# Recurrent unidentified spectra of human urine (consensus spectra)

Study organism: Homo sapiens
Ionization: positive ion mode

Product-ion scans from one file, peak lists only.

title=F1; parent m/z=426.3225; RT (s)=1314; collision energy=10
67.9383|134
124.0720|130
154.9717|122
171.9891|138
173.1627|132
173.1999|113
178.9883|125
180.8337|122
288.9222|138
314.0178|128
344.8753|639
355.2631|252
362.8865|999
373.2748|852
380.8968|471
385.9030|225
414.4466|129
426.3225|308
//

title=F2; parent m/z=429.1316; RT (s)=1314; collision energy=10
142.9368|717
387.1823|36
387.2132|41
389.0638|251
389.2283|40
429.1318|999
//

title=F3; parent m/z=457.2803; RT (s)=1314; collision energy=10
75.9802|73
87.9041|68
89.9708|40
172.9103|50
178.2277|216
193.0773|57
213.1677|67
214.2016|59
252.1471|68
263.2373|64
269.2228|70
281.2480|107
299.2586|202
349.7829|63
360.2321|65
434.0284|76
434.9561|70
457.2789|999
//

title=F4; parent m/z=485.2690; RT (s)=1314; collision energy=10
101.8497|25
162.1127|225
193.9115|21
206.9756|26
300.8644|25
336.9621|25
426.1940|41
485.2690|999
//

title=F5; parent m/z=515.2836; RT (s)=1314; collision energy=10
80.8699|17
88.1205|24
136.8351|20
174.8104|24
181.2190|29
233.0308|25
273.7278|25
279.2317|28
316.7535|22
339.2514|105
393.3793|22
436.4525|26
515.2834|999
//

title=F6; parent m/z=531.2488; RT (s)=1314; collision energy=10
59.9156|46
80.9907|40
87.0696|41
92.9557|24
116.0860|32
144.8590|40
146.1886|28
153.0811|41
178.2280|95
250.1398|40
337.1482|270
400.4941|54
441.8399|43
478.2935|43
480.7468|44
502.6127|45
521.0075|43
531.2484|999
//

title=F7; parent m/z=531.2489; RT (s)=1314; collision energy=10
113.0435|41
142.8284|41
214.2248|41
285.2191|39
306.1054|22
337.1495|101
347.7349|41
359.2571|45
381.9948|37
391.8051|42
399.9841|43
511.2069|39
513.5998|40
531.2491|999
//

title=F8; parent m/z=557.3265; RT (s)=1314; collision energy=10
72.8746|42
109.0922|46
129.9448|48
176.0374|44
178.2266|120
196.7705|40
377.1647|48
482.8293|47
517.8959|56
557.3267|999
//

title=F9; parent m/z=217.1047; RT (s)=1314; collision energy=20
217.1048|999
//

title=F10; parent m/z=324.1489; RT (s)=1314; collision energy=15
259.8406|71
265.0525|49
278.0996|128
283.0642|155
283.1213|145
301.0762|46
301.1115|45
301.1325|999
319.1432|520
324.1479|60
//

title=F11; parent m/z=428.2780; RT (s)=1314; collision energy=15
95.9737|19
162.0218|23
173.8413|11
179.1329|17
190.9758|9
232.2881|16
232.7869|17
238.8610|18
317.1256|19
369.0535|18
421.0128|18
428.2782|999
//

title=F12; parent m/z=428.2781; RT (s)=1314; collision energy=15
162.0222|12
178.2263|16
428.2780|999
//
